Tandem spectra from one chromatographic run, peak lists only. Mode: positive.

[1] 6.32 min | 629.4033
large: 431.1997 / 629.4026 / 432.2022
small: 205.1053 / 359.1760 / 355.0601 / 223.0470 / 433.2028 / 245.1009

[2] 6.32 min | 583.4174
large: 177.0687 / 207.0817 / 163.0511 / 109.0732 / 239.1109
small: 558.0142 / 253.1277 / 178.0719 / 165.1064 / 283.1372

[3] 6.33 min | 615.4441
large: 177.0686 / 207.0816 / 283.1394 / 239.1106
small: 163.0514 / 208.0840 / 178.0704 / 253.1265 / 507.3622 / 284.1424

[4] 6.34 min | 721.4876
large: 721.4876 / 719.4724
small: 495.2905 / 467.2579 / 496.2932 / 468.2620 / 311.2480 / 493.2744 / 283.2145 / 718.7220

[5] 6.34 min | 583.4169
large: 177.0685 / 207.0819 / 163.0513
small: 239.1094 / 178.0702 / 109.0739 / 145.0796 / 208.0830 / 283.1396 / 253.1261

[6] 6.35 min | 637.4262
large: 207.0818 / 283.1396 / 177.0686 / 637.4254
small: 208.0843 / 284.1412 / 178.0710 / 253.1274 / 337.1500 / 359.1949

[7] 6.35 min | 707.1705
large: 707.1712 / 357.0605 / 356.0620
small: 355.0575 / 207.0833 / 703.6885 / 705.4512 / 259.9583 / 704.7007 / 225.0501

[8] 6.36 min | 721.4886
large: 721.4874 / 495.2897
small: 467.2585 / 719.4735 / 496.2944 / 468.2623 / 283.2155 / 311.2480 / 193.1024 / 683.3787

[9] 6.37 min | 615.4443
large: 207.0818 / 177.0689 / 283.1394
small: 239.1107 / 163.0518 / 208.0845 / 178.0704 / 253.1266 / 284.1419 / 507.3633

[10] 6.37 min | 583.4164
large: 177.0689 / 207.0818 / 109.0738 / 163.0506
small: 239.1094 / 558.0166 / 159.0977 / 161.1125 / 205.1398 / 178.0700

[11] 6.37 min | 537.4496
large: 311.2476 / 283.2142 / 519.4370 / 312.2516 / 121.0752 / 95.0560 / 284.2205 / 135.0923
small: 109.0733 / 520.4453

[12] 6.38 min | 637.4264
large: 207.0815 / 283.1395 / 177.0685
small: 637.4263 / 208.0838 / 284.1418 / 253.1279 / 178.0714 / 359.1972 / 609.4296

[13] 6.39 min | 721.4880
large: 721.4874 / 495.2896
small: 467.2578 / 496.2937 / 468.2628 / 311.2480 / 283.2153 / 237.2077 / 497.2935 / 127.0139

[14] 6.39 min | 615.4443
large: 207.0816 / 177.0685 / 283.1393
small: 239.1100 / 163.0518 / 208.0847 / 178.0707 / 253.1278

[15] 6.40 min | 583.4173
large: 177.0689 / 207.0822 / 205.1407 / 109.0732 / 239.1119 / 163.0521
small: 178.0710 / 558.0142 / 147.0934 / 159.0969

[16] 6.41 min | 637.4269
large: 207.0816 / 177.0687 / 283.1394
small: 533.3795 / 609.4330 / 208.0835 / 637.4264 / 439.3134 / 501.3521 / 253.1272

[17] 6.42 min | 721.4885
large: 721.4882 / 495.2907
small: 467.2584 / 496.2931 / 468.2610 / 311.2486 / 283.2149 / 497.2968 / 237.2076 / 473.3117

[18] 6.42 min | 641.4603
large: 207.0817 / 177.0686 / 283.1396 / 533.3804
small: 609.4324 / 208.0836 / 439.3124 / 501.3508 / 178.0713 / 239.1098

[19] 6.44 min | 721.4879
large: 721.4882 / 495.2905
small: 467.2576 / 496.2936 / 468.2624 / 311.2493 / 283.2146 / 473.3069 / 237.2070 / 497.2966

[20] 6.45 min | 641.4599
large: 207.0818 / 177.0686 / 283.1399 / 533.3781
small: 609.4321 / 439.3138 / 208.0840 / 163.0513 / 501.3521 / 178.0702

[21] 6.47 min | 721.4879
large: 721.4879 / 495.2903
small: 467.2578 / 496.2935 / 468.2611 / 311.2484 / 283.2144 / 312.2512 / 237.2060 / 497.2976

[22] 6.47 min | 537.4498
large: 311.2481 / 283.2153 / 519.4367 / 312.2521 / 121.0748 / 135.0927 / 284.2190 / 109.0739
small: 191.1607 / 520.4412

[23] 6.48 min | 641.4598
large: 207.0815 / 177.0684 / 283.1396 / 355.0614 / 533.3795 / 237.0647
small: 609.4328 / 299.0527 / 163.0505 / 501.3569

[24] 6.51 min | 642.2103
large: 355.0621 / 237.0642 / 299.0514 / 356.0620 / 284.9990 / 359.0228 / 357.0598 / 371.0939 / 223.0474 / 238.0656

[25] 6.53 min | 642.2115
large: 355.0618 / 237.0647 / 299.0517 / 356.0625 / 284.9981 / 359.0211 / 223.0475 / 357.0593 / 238.0647 / 281.0397

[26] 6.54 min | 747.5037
large: 747.5037 / 744.7401 / 745.7457
small: 495.2908 / 493.2755 / 745.4962 / 311.2482 / 494.2827 / 496.2898 / 105.0417

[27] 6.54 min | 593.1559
large: 299.0506 / 355.0617 / 284.9986 / 281.0378 / 239.0786 / 300.0527 / 356.0625 / 225.0268 / 167.0351 / 357.0607

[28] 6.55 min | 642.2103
large: 355.0619 / 237.0643 / 299.0509 / 356.0622 / 284.9977 / 359.0211 / 223.0476 / 357.0607 / 371.0935 / 238.0647

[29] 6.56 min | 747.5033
large: 747.5036 / 744.7384
small: 495.2907 / 745.7435 / 493.2729 / 496.2902 / 745.4891 / 311.2483 / 469.2751 / 135.0958

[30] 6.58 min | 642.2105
large: 355.0619 / 237.0644 / 299.0513 / 356.0627 / 284.9979 / 359.0207 / 223.0478 / 357.0606 / 238.0656 / 371.0936

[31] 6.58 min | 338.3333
large: 167.9727 / 256.2498 / 338.3326
small: 168.9778 / 149.1085 / 97.0721 / 169.9699 / 135.0931 / 109.0721 / 107.0582

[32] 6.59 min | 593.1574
large: 355.0617 / 299.0507 / 284.9984 / 239.0806 / 356.0630 / 281.0387 / 266.9874 / 149.0235 / 167.0341 / 225.0274

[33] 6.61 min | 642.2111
large: 355.0620 / 237.0646 / 299.0509 / 356.0632 / 284.9986 / 223.0482 / 359.0198 / 357.0602 / 238.0655
small: 371.0938

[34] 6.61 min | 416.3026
large: 133.0767 / 157.0799 / 119.0594 / 145.0781 / 105.0414 / 131.0613 / 143.0623 / 159.0961 / 171.0964 / 147.0932

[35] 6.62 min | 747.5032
large: 747.5043 / 495.2911
small: 744.7408 / 745.7414 / 493.2726 / 496.2932 / 494.2798 / 745.4836 / 311.2478 / 313.2650

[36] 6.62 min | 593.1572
large: 355.0615 / 284.9981 / 299.0505 / 239.0802 / 356.0618 / 167.0355 / 266.9860 / 357.0614 / 281.0396 / 418.9867

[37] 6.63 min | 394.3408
large: 394.3407
small: 134.0721 / 323.2501 / 322.2448 / 135.0752 / 324.2551

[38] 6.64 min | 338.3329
large: 167.9732
small: 256.2508 / 168.9761 / 169.9697 / 83.0543 / 338.3321 / 95.0577 / 97.0713 / 149.1106 / 135.0917

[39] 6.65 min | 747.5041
large: 747.5032 / 495.2900
small: 744.7391 / 745.7435 / 493.2727 / 496.2917 / 311.2503 / 494.2767 / 745.4896 / 127.0123

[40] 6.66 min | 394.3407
large: 394.3408
small: 134.0722 / 323.2505 / 322.2440 / 135.0751 / 324.2543

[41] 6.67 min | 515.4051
large: 193.1015 / 237.0949
small: 194.1058 / 515.4044

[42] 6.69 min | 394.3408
large: 394.3407
small: 134.0723 / 323.2507 / 322.2437 / 135.0758 / 324.2548

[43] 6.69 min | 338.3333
large: 167.9729 / 256.2489
small: 338.3315 / 169.9682 / 83.0547 / 168.9750 / 97.0716 / 111.0879 / 149.1091 / 121.0761

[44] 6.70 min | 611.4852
large: 163.0516 / 207.0818 / 177.0682 / 239.1101 / 579.4587 / 503.4036 / 283.1393
small: 547.4327 / 580.4610 / 504.4073

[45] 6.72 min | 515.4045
large: 193.1016
small: 237.0951 / 194.1053

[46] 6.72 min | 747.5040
large: 747.5037 / 495.2903
small: 493.2731 / 496.2945 / 744.7377 / 745.7466 / 311.2459 / 494.2789 / 473.3057 / 127.0122

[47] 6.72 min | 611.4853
large: 163.0516 / 207.0817 / 177.0685 / 239.1103 / 579.4579 / 503.4035 / 283.1394
small: 547.4315 / 580.4626 / 164.0536

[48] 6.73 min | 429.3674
large: 165.0697 / 163.0908 / 177.0705 / 205.1054 / 191.0876
small: 149.0737 / 166.0739 / 429.3667 / 219.1223 / 175.0911

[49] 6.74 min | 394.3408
large: 394.3407 / 134.0721
small: 323.2505 / 322.2440 / 135.0756 / 324.2549

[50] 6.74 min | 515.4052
large: 193.1016
small: 237.0947 / 194.1050

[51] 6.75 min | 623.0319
large: 623.0312 / 540.0043 / 477.9857 / 558.0151 / 475.9898 / 393.9643 / 455.9832
small: 413.9703 / 541.0071 / 415.9673

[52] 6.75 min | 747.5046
large: 747.5034 / 495.2902
small: 493.2745 / 496.2933 / 744.7410 / 494.2804 / 311.2474 / 745.7479 / 473.3055 / 312.2526

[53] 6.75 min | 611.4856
large: 163.0515 / 207.0820 / 177.0683 / 239.1104 / 579.4578 / 503.4026 / 283.1390
small: 580.4597 / 164.0533 / 547.4310

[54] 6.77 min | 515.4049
large: 193.1016 / 237.0946
small: 194.1053 / 515.4026

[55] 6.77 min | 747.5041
large: 747.5040 / 495.2906
small: 493.2754 / 496.2939 / 311.2473 / 494.2801 / 744.7433 / 745.7387 / 312.2512 / 497.2953

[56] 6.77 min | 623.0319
large: 623.0319 / 540.0046 / 477.9861 / 558.0148 / 393.9634 / 475.9902
small: 455.9831 / 413.9724 / 415.9676 / 331.9448

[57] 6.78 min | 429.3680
large: 165.0699 / 177.0713 / 163.0908 / 205.1052
small: 429.3682 / 191.0872 / 149.0736 / 166.0741 / 219.1222 / 175.0929

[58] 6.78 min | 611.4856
large: 163.0516 / 239.1106 / 207.0818 / 177.0684 / 579.4578 / 503.4046 / 283.1396
small: 580.4614 / 547.4321 / 164.0544

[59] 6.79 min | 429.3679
large: 165.0703 / 177.0713 / 163.0905 / 191.0881 / 205.1053 / 149.0732
small: 166.0735 / 429.3685 / 219.1214 / 175.0916

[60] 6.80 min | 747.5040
large: 747.5042 / 495.2901
small: 493.2746 / 496.2935 / 744.7413 / 311.2468 / 745.7434 / 494.2777 / 237.2048 / 473.3042

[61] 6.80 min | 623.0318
large: 623.0318 / 540.0045 / 477.9858 / 558.0156 / 475.9892 / 393.9647
small: 455.9842 / 413.9722 / 415.9674 / 541.0070

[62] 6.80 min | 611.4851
large: 163.0517 / 207.0816 / 239.1104 / 177.0683 / 579.4584 / 503.4036
small: 283.1389 / 580.4619 / 164.0524 / 547.4303

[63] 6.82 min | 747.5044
large: 747.5039 / 495.2895
small: 493.2745 / 496.2936 / 311.2473 / 744.7413 / 745.7402 / 494.2767 / 237.2068 / 312.2505

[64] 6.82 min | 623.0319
large: 623.0311 / 540.0043 / 477.9859 / 558.0142 / 475.9898 / 393.9647
small: 455.9831 / 415.9665 / 413.9723 / 541.0068

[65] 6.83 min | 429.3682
large: 165.0699 / 205.1050 / 177.0719 / 163.0908 / 191.0888 / 149.0740
small: 429.3680 / 166.0733 / 219.1217 / 137.0721

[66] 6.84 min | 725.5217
large: 311.2480 / 723.5034 / 309.2321 / 312.2509 / 545.4548
small: 495.2914 / 469.2726 / 546.4576 / 547.4679 / 310.2365

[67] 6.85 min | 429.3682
large: 165.0701 / 205.1050 / 177.0712 / 163.0906
small: 191.0885 / 166.0738 / 149.0738 / 429.3681 / 219.1216 / 175.0919

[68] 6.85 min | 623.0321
large: 623.0316 / 540.0043 / 477.9855 / 558.0155 / 475.9904 / 393.9645
small: 455.9841 / 415.9681 / 413.9707 / 541.0079

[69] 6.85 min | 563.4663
large: 311.2479 / 547.4692 / 312.2520
small: 237.2063 / 149.1103 / 121.0751 / 109.0735 / 219.1938 / 135.0924 / 95.0563

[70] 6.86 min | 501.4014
large: 401.3079 / 402.3116
small: 304.2126 / 293.1973 / 219.0962 / 97.0723 / 499.3730 / 133.0750 / 147.0923 / 83.0534

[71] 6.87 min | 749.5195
large: 749.5199 / 495.2897
small: 747.5043 / 496.2937 / 311.2486 / 497.2963 / 312.2502 / 237.2076 / 473.3062 / 493.2739

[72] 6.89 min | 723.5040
large: 723.5030 / 311.2483
small: 547.4710 / 495.2877 / 312.2511 / 497.3079 / 469.2736 / 467.2572 / 548.4764 / 95.0559

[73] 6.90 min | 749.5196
large: 749.5194 / 495.2902
small: 496.2941 / 311.2490 / 473.3071 / 497.2968 / 237.2075 / 312.2508 / 747.5024

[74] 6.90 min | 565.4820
large: 311.2479 / 547.4698 / 312.2513
small: 237.2063 / 135.0927 / 121.0752 / 548.4744 / 95.0563 / 219.1952 / 149.1103

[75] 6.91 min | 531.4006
large: 191.0858
small: 253.0904 / 209.0979 / 192.0890 / 237.0652 / 531.3989 / 225.0284 / 529.4551 / 254.0931

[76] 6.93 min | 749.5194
large: 749.5193 / 495.2901
small: 496.2930 / 311.2479 / 473.3056 / 497.2969 / 312.2526 / 237.2072 / 746.7505 / 127.0133

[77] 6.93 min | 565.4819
large: 311.2478 / 312.2517 / 547.4711
small: 237.2068 / 121.0753 / 135.0932 / 219.1947 / 548.4735 / 565.4805 / 95.0557

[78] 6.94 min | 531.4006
large: 191.0857 / 253.0909
small: 209.0975 / 192.0886 / 237.0642 / 531.4008

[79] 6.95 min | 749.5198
large: 749.5192 / 495.2903
small: 496.2932 / 311.2477 / 497.2966 / 237.2061 / 473.3062 / 312.2515 / 746.7486

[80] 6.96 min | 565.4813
large: 311.2483 / 547.4702 / 312.2510
small: 237.2063 / 135.0930 / 121.0754 / 95.0556 / 565.4799 / 219.1956 / 548.4745

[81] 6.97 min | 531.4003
large: 191.0859
small: 209.0976 / 253.0916 / 192.0892 / 531.3966 / 237.0646

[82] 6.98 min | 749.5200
large: 749.5193 / 495.2905
small: 496.2928 / 311.2488 / 312.2511 / 473.3089 / 237.2075 / 497.2954 / 746.7493

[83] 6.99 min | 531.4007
large: 191.0859 / 253.0903
small: 192.0891 / 209.0970 / 531.3966

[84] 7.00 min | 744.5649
large: 311.2481 / 495.2898 / 547.4710 / 312.2513
small: 237.2054 / 548.4731 / 473.3069 / 135.0938 / 496.2978 / 313.2551

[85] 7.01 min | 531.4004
large: 191.0860
small: 192.0891 / 253.0911 / 209.0973 / 531.3946

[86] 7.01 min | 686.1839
large: 355.0621 / 299.0510 / 223.0477 / 225.0276 / 356.0618 / 429.0826 / 357.0596 / 300.0520 / 284.9976 / 281.0385

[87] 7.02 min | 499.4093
large: 499.4079
small: 497.3960 / 303.2239 / 467.3483 / 221.0975 / 109.0745 / 177.0698 / 105.0430 / 95.0555 / 181.0652

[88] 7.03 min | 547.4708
large: 547.4634 / 545.4545 / 121.0757 / 205.1413 / 133.0762 / 95.0550 / 545.4090 / 135.0916 / 177.1398 / 93.0391

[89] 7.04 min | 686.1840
large: 355.0618 / 299.0508 / 223.0479 / 356.0621 / 225.0275 / 284.9982 / 300.0523 / 281.0386 / 429.0838 / 224.0480

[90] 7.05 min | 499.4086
large: 499.4101 / 303.2222
small: 97.0741 / 133.0779 / 175.1291 / 467.3448 / 497.3928 / 121.0761 / 135.0898 / 95.0559

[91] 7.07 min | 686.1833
large: 355.0620 / 299.0514 / 223.0482 / 356.0631 / 225.0276 / 284.9979 / 359.0210 / 281.0401 / 357.0602 / 371.0937

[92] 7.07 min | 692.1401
large: 692.1389
small: 357.0630 / 301.0498 / 356.0614 / 225.0468 / 223.0473 / 358.0607 / 355.0597 / 300.0529 / 299.0496

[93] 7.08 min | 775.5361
large: 775.5344
small: 497.3055 / 519.2879 / 772.7692 / 498.3087 / 773.7748 / 355.0663 / 520.2919 / 313.2619 / 299.0546

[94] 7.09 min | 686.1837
large: 355.0617 / 299.0508 / 223.0479 / 225.0281 / 356.0624 / 284.9975 / 300.0509 / 281.0390 / 371.0935 / 429.0828

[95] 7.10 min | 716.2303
large: 355.0620 / 237.0643 / 359.0204 / 299.0510 / 356.0615 / 284.9988 / 429.0823 / 371.0927 / 223.0473 / 357.0596

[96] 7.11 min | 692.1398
large: 692.1384
small: 357.0605 / 358.0602 / 356.0638 / 299.0513 / 301.0500 / 223.0475 / 300.0506 / 225.0458 / 689.4973

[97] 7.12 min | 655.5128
large: 207.0818 / 177.0687 / 283.1396 / 623.4847
small: 515.4038 / 624.4875 / 547.4315 / 208.0842 / 485.3932 / 453.3636

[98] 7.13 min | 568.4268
large: 109.0740 / 119.0597 / 145.0789 / 133.0774 / 157.0794 / 197.1141 / 147.0944 / 121.0757 / 221.1369 / 169.0804

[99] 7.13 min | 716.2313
large: 355.0613 / 237.0647 / 359.0211 / 299.0513 / 356.0622 / 429.0828 / 284.9986 / 223.0472 / 371.0940 / 357.0607

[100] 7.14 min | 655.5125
large: 207.0818 / 177.0686 / 283.1394 / 623.4846 / 515.4041
small: 624.4880 / 547.4312 / 208.0846 / 163.0515 / 178.0704

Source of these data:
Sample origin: Moorena bouillonii
Mass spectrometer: impact HD
Extract: dichloromethane-methanol (2:1)
Material: cyanobacterial biomass
Shrimp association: nonshrimp
Setting: Solomon Islands
Data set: Moorena bouillonii extracts
Keywords: Cyanobacterium, Moorena bouillonii
